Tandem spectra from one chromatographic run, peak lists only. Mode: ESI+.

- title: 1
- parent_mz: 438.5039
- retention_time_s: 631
m/z,rel_int
438.504,1000
175.039,32
216.922,32
436.273,31
71.085,30
90.976,29

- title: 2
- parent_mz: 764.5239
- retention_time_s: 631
m/z,rel_int
745.182,1000
744.847,771
745.516,576
764.527,563
745.849,259
746.181,115
226.952,89

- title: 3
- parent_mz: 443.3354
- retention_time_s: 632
m/z,rel_int
443.335,1000
259.032,70
389.165,55
440.513,45
315.093,38
345.184,38

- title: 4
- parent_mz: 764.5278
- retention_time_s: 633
m/z,rel_int
745.180,1000
744.847,965
764.528,651
745.516,572
745.851,240
746.184,131
226.951,93

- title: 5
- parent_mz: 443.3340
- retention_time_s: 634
m/z,rel_int
443.335,1000
389.170,93
440.508,45
315.097,44
441.313,44
259.039,32

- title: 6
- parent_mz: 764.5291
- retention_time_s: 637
m/z,rel_int
764.529,1000
745.182,493
744.846,378
745.516,301
745.852,127
226.951,62
746.182,41
158.965,28
216.925,24
746.511,20

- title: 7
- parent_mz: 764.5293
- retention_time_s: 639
m/z,rel_int
764.527,1000
745.181,263
744.846,248
745.514,208
745.846,60
226.950,53
746.180,28
467.307,16
216.923,14
525.352,14
409.265,14
438.287,13
158.964,12
760.872,11

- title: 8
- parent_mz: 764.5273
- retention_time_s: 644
m/z,rel_int
764.528,1000
745.180,75
744.847,68
745.518,53
226.952,35
745.846,26
158.964,8
409.264,8
746.182,8
216.924,8
761.203,8
389.248,8
467.311,8
496.334,7
218.923,7
525.355,7
438.292,7
737.502,6

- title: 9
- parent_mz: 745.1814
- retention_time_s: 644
m/z,rel_int
745.181,1000
226.952,26
438.292,14
265.963,14
158.966,11
409.272,10
554.376,8
496.336,8
737.500,7
467.310,7
743.487,7
679.448,6
497.325,6
743.542,6
525.343,6
743.650,6
380.247,5

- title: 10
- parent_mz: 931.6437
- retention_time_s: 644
m/z,rel_int
931.649,1000
226.954,49
158.965,34
265.964,15

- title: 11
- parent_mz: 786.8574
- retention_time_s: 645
m/z,rel_int
764.530,1000
764.193,858
764.862,652
765.199,390
765.536,170
784.865,167
785.191,147
226.953,109
744.846,60
745.185,59
745.514,55
765.863,52
158.965,50
764.748,42
764.115,42
784.551,41

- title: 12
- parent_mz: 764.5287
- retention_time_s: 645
m/z,rel_int
764.529,1000
745.183,35
744.849,29
745.514,24
226.953,21
467.315,12
745.850,11
409.267,10
525.860,8
679.461,7
438.289,7
218.920,6
496.333,6
525.358,6
409.771,6
158.965,6
496.838,5
351.227,5

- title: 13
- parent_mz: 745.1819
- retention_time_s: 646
m/z,rel_int
745.181,1000
265.963,45
226.953,36
742.501,17
158.963,15
467.311,12
741.831,11
742.299,11
389.246,10
268.964,9
129.987,9
266.970,9
743.478,8
157.102,8
741.495,8
743.357,8
117.097,8
409.269,8

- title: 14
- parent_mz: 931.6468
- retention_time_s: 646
m/z,rel_int
931.649,1000
226.954,52
90.979,15
764.194,13
362.927,11
621.415,10
420.887,10
447.287,9

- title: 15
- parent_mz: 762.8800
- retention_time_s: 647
m/z,rel_int
226.953,1000
744.841,959
745.179,862
216.924,559
438.291,382
409.268,373
496.832,331
554.374,331
467.311,323
760.860,301
157.105,293
496.338,292
525.848,279
761.190,277
737.499,276
158.964,263
525.361,263
352.895,249

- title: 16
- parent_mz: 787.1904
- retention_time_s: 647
m/z,rel_int
764.529,1000
764.195,912
764.863,646
765.194,414
765.525,191
784.868,107
785.530,106
226.952,95
785.192,84
765.869,64

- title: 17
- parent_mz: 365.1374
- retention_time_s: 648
m/z,rel_int
365.137,1000
90.977,517
158.964,228
226.952,175
243.098,54
105.034,50
163.075,41
349.203,24

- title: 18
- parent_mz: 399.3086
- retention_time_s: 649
m/z,rel_int
399.310,1000
129.988,162

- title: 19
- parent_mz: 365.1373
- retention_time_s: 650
m/z,rel_int
365.137,1000
90.977,656
158.965,386
226.951,152
243.101,71
161.020,41
363.186,31
105.034,28

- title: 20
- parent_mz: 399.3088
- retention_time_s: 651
m/z,rel_int
399.309,1000
129.988,108
397.291,38
90.978,37
379.317,26
226.952,25
243.075,24

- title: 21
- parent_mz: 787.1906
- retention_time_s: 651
m/z,rel_int
764.527,1000
764.196,871
764.863,656
765.197,312
765.530,135
765.868,86
226.952,86
785.197,55
784.550,50
784.861,43
764.730,41

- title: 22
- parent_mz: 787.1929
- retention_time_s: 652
m/z,rel_int
764.529,1000
764.194,889
764.865,709
765.197,327
765.534,193
765.866,61
784.870,47
226.952,46
785.193,43
785.552,42

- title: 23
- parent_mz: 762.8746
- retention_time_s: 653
m/z,rel_int
226.952,1000
467.312,628
216.923,496
496.333,471
525.353,464
438.289,463
409.266,446
447.293,424
745.182,382
744.848,353
563.378,329
745.517,329
554.875,328
389.250,315
380.245,300
759.519,297
352.898,296
158.965,294

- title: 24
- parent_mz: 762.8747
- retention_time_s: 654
m/z,rel_int
226.953,1000
216.924,516
467.306,463
409.264,425
438.290,404
496.334,390
438.792,345
525.355,271
380.745,261
467.807,248
744.844,242
352.898,240
447.292,239
583.399,239
759.712,237
554.376,234
621.426,229
380.254,227

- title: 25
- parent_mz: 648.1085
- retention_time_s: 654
m/z,rel_int
648.110,1000
337.106,718
338.110,113
226.952,80
629.432,34

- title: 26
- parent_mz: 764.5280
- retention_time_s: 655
m/z,rel_int
764.528,1000
438.289,11
496.330,9
226.952,9
467.314,8
525.351,7
409.268,7
380.249,6
496.838,5
737.500,5
467.813,5
745.180,5

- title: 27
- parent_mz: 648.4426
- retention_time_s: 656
m/z,rel_int
648.444,1000
337.106,480
338.110,78
226.951,43
158.966,32

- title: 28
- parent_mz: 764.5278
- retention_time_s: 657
m/z,rel_int
764.529,1000
226.952,9
438.290,8
409.269,8
467.312,7
737.502,7
496.331,6
525.353,5

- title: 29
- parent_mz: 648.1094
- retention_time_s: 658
m/z,rel_int
648.109,1000
337.107,250
226.953,35
338.108,34
158.965,17
646.468,14

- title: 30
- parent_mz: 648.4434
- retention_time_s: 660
m/z,rel_int
648.444,1000
337.106,202
338.110,27
226.953,15
90.978,9
243.943,9
505.334,8

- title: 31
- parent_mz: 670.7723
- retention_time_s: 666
m/z,rel_int
667.792,1000
648.107,893
648.443,708
667.451,633
226.952,524
648.776,400
158.965,364
668.466,335
668.122,296
265.964,197
649.114,190
667.118,137
129.991,121
667.693,89
90.975,77
197.972,55
649.440,52
668.799,51

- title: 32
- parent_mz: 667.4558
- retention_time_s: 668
m/z,rel_int
667.456,1000
665.573,474
648.440,346
648.109,260
226.953,258
664.465,143
648.781,141
311.294,95
158.964,87
649.120,67
129.989,64
665.456,53
362.928,50
90.976,48
265.962,44
132.991,44
648.312,43
663.465,42

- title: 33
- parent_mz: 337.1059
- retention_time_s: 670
m/z,rel_int
337.106,1000
335.183,135
335.220,51
132.987,49

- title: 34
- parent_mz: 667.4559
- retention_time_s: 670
m/z,rel_int
667.456,1000
665.568,257
226.951,213
158.964,134
648.446,88
664.471,78
648.112,66
265.963,62
256.962,49
665.467,40
90.977,37
648.782,36
665.419,35
663.938,25
362.930,24

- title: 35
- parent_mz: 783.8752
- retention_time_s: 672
m/z,rel_int
764.528,1000
764.193,806
783.876,607
764.863,537
765.198,299
765.530,131
226.953,48

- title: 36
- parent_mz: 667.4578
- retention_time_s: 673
m/z,rel_int
667.456,1000
665.568,109
226.952,79
158.966,45
664.474,37
90.978,24
265.960,24
120.989,19
665.462,16
648.097,15
648.438,11
371.242,10
311.298,10
216.924,9

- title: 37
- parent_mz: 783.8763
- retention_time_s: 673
m/z,rel_int
764.526,1000
764.193,790
783.877,648
764.864,533
765.198,286
765.527,118
226.953,50

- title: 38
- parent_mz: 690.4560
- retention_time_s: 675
m/z,rel_int
667.790,1000
667.460,680
226.953,525
668.127,507
668.460,293
216.922,164
668.794,155
158.964,137
265.965,135
687.477,88
352.897,86
420.884,76
669.126,65
362.926,65
687.524,58
687.789,54
667.684,52
218.921,51

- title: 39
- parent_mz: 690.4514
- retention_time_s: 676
m/z,rel_int
667.790,1000
667.455,737
668.123,494
226.953,247
668.457,233
216.923,179
668.799,90
218.921,88
129.986,76
158.968,61
90.977,57
294.942,45

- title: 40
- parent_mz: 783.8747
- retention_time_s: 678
m/z,rel_int
783.876,1000
764.529,385
764.193,322
764.862,269
765.201,121
765.533,52
226.954,25
265.965,16

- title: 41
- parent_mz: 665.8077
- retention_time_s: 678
m/z,rel_int
226.953,1000
663.462,890
158.965,442
265.963,378
662.544,301
256.964,264
90.977,260
129.987,203
551.328,195
663.926,175
120.986,161
216.925,160
663.182,160
663.549,142
663.672,140
447.299,127
311.295,113
380.250,110

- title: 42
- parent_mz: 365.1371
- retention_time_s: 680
m/z,rel_int
90.977,1000
365.138,874
158.965,678
226.951,246
243.102,63

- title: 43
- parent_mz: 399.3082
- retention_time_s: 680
m/z,rel_int
399.310,1000
129.990,136
158.965,36
397.296,24

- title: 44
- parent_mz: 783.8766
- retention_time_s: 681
m/z,rel_int
783.876,1000
764.529,205
764.194,161
764.862,129
765.193,45
226.953,29
765.529,23
780.525,14
467.309,11
124.082,9
780.205,8
438.790,8

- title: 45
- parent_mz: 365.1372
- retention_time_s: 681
m/z,rel_int
365.136,1000
90.977,945
158.965,568
226.952,253

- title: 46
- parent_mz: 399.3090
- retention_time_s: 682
m/z,rel_int
399.309,1000
129.988,172
396.457,29

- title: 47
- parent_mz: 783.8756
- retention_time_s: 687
m/z,rel_int
783.875,1000
764.527,41
764.195,37
764.863,22
780.531,16
780.198,12
496.331,9
226.953,9
265.963,7
765.528,7
765.193,7
409.268,6
779.859,6
679.456,6
782.024,6
782.234,6
438.284,6
362.924,5

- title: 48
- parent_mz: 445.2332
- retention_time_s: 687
m/z,rel_int
443.336,1000
445.236,192
443.291,104
389.168,87
179.069,81
315.096,70
158.965,59
90.976,58
226.954,55
390.174,41

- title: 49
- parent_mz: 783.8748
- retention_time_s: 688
m/z,rel_int
783.875,1000
764.195,29
764.527,23
764.864,22
780.528,15
780.195,12
226.953,10
765.200,10
467.307,8
496.331,7
409.269,7
438.298,6
765.539,6
779.863,6
380.248,6
780.865,5
525.350,5

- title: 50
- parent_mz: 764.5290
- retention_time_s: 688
m/z,rel_int
764.527,1000
226.952,85
158.965,26
216.923,20
762.529,19
760.889,14
218.922,14
354.899,12
362.927,12
467.314,12
90.974,12
761.869,12
351.222,10
761.523,10
761.588,10
762.851,10
744.867,10
380.242,10

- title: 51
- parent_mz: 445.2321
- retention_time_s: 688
m/z,rel_int
443.336,1000
445.235,168
389.167,147
315.099,65
158.964,49
260.039,46
179.068,45
175.034,40

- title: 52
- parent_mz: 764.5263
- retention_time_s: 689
m/z,rel_int
764.528,1000
226.951,134
158.967,29
216.924,27
218.921,16
761.211,15
761.534,15
362.930,15
762.520,15
693.569,13
352.898,13
422.888,12
746.016,11
746.246,11
90.976,11
447.288,10
762.791,9
265.969,9

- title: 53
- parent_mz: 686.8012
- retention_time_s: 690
m/z,rel_int
686.801,1000
667.451,68
667.799,40
226.952,40
668.117,28
158.960,28
683.429,24
265.962,20
216.920,20
683.705,18
243.943,16
684.448,16
343.208,15

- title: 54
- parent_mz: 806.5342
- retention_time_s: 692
m/z,rel_int
783.876,1000
783.539,774
784.208,714
784.542,401
784.878,147
226.953,111
265.963,89
804.802,77
785.207,50

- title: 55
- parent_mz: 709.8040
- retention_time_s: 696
m/z,rel_int
687.138,1000
686.804,931
687.475,628
365.138,345
707.495,271
687.807,240
366.143,146
688.137,116
641.515,107
226.953,104
707.980,91
265.965,81
158.966,78
706.497,58
706.154,50
707.572,49
707.723,49
686.130,48

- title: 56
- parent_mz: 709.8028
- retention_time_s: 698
m/z,rel_int
687.140,1000
686.805,836
687.474,601
365.140,341
687.807,294
707.488,210
641.513,153
707.722,116
226.956,92
688.143,82
366.141,81
642.520,80
265.961,78
706.475,63
706.149,62
158.964,46
688.475,44

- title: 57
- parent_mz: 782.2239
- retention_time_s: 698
m/z,rel_int
779.869,1000
226.953,970
779.526,881
496.333,850
525.859,684
409.272,651
438.290,610
780.544,595
467.307,572
265.967,503
380.245,503
779.032,492
525.351,488
780.205,465
583.402,387
496.845,376
778.532,365
780.333,362

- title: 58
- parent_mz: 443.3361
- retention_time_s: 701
m/z,rel_int
443.336,1000
90.976,70
440.508,68
389.169,65
441.321,58
441.426,57
226.954,46
129.990,44
259.037,43

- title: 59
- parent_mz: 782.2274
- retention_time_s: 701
m/z,rel_int
496.330,1000
467.315,832
554.376,820
780.194,802
226.955,785
778.868,773
265.962,738
525.347,738
409.270,712
778.805,648
779.531,648
438.795,625
778.527,604
779.290,593
438.290,582
779.878,564
779.983,561
409.774,529

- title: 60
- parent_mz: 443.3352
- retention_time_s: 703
m/z,rel_int
443.334,1000
441.419,117
389.171,94
259.038,73
129.987,65
333.111,53
441.318,52
440.510,47
179.067,42
315.100,42
197.077,41
90.979,39

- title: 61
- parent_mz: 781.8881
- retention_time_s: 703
m/z,rel_int
226.951,1000
778.527,856
467.312,792
496.328,657
583.397,509
380.248,497
438.284,493
779.017,450
409.272,446
158.964,431
779.203,427
438.796,411
679.464,400
778.870,398
467.815,386
554.374,384
642.513,372
779.534,364

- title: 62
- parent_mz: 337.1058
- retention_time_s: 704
m/z,rel_int
337.106,1000
335.187,158

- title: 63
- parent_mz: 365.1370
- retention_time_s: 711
m/z,rel_int
365.137,1000
90.977,965
158.965,615
226.953,256
243.099,108
163.075,41

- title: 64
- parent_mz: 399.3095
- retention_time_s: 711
m/z,rel_int
399.309,1000
129.990,111
90.976,50
197.978,50
397.297,28
337.109,27
85.997,26
158.967,24
265.961,23

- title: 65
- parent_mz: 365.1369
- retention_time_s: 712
m/z,rel_int
90.977,1000
365.137,959
158.964,612
226.954,274
243.101,69
161.022,45

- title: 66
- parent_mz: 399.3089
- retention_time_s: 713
m/z,rel_int
399.310,1000
129.988,145
197.978,44
158.965,27
90.977,27

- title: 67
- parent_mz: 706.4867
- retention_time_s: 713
m/z,rel_int
706.487,1000
226.953,375
158.965,102
365.136,78
362.925,45
90.976,42
366.143,27
687.130,21
686.810,18
227.957,18
228.955,18
265.961,18

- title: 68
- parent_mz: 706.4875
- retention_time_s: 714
m/z,rel_int
706.489,1000
226.952,353
158.964,90
365.137,76
362.928,28
366.140,26
227.954,25
90.976,18
129.990,14

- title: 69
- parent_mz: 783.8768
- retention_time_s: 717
m/z,rel_int
783.877,1000
226.953,13
409.267,6
467.309,6
438.295,5

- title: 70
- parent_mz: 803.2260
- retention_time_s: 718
m/z,rel_int
803.224,1000
783.879,823
783.541,748
784.209,535
784.545,265
226.954,150
784.880,121
783.799,51
785.226,38
265.963,36
158.966,33

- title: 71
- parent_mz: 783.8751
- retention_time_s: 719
m/z,rel_int
783.876,1000
226.952,11
158.965,6
737.502,5

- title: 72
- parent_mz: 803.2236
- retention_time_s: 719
m/z,rel_int
803.224,1000
783.876,647
783.543,584
784.211,406
784.544,175
226.953,130
784.877,94
785.210,35
799.532,31
799.888,27

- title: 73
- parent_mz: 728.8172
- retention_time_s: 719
m/z,rel_int
706.486,1000
706.151,759
706.822,737
707.155,416
725.495,231
226.952,122
725.588,108
707.495,105
685.433,92
709.741,85
725.834,77
706.399,64
709.997,62
726.587,60
707.822,55
686.437,54
158.965,52
265.965,46

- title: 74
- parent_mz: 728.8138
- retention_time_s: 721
m/z,rel_int
706.486,1000
706.151,820
706.818,652
707.154,391
725.496,244
725.590,167
707.492,151
226.953,143
726.167,119
725.850,89
709.728,85
725.162,79
265.959,75
709.988,75
726.604,73
158.965,72
685.435,62
686.445,62

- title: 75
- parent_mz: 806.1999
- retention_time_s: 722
m/z,rel_int
803.224,1000
803.556,803
802.888,758
803.892,412
783.877,340
784.208,295
783.542,253
804.227,197
784.545,161
226.953,81
804.559,73
784.877,72

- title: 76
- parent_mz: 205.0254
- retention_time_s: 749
m/z,rel_int
84.960,1000
174.986,460
98.987,395
132.969,209
135.007,196
116.998,192
144.993,190
163.002,179
102.971,160
150.986,137
156.975,120
116.977,113
184.973,85
181.014,83
95.047,69
134.986,60
125.986,54
197.010,53

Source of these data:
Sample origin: Homo sapiens
Acquired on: impact
Run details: clinical group: healthy; method: C18 reverse phase, positive ESI, Bruker Maxis Impact; material: feces; extract: methanol-water (1:1)
Data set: SEED Grants - - Fecal
MassIVE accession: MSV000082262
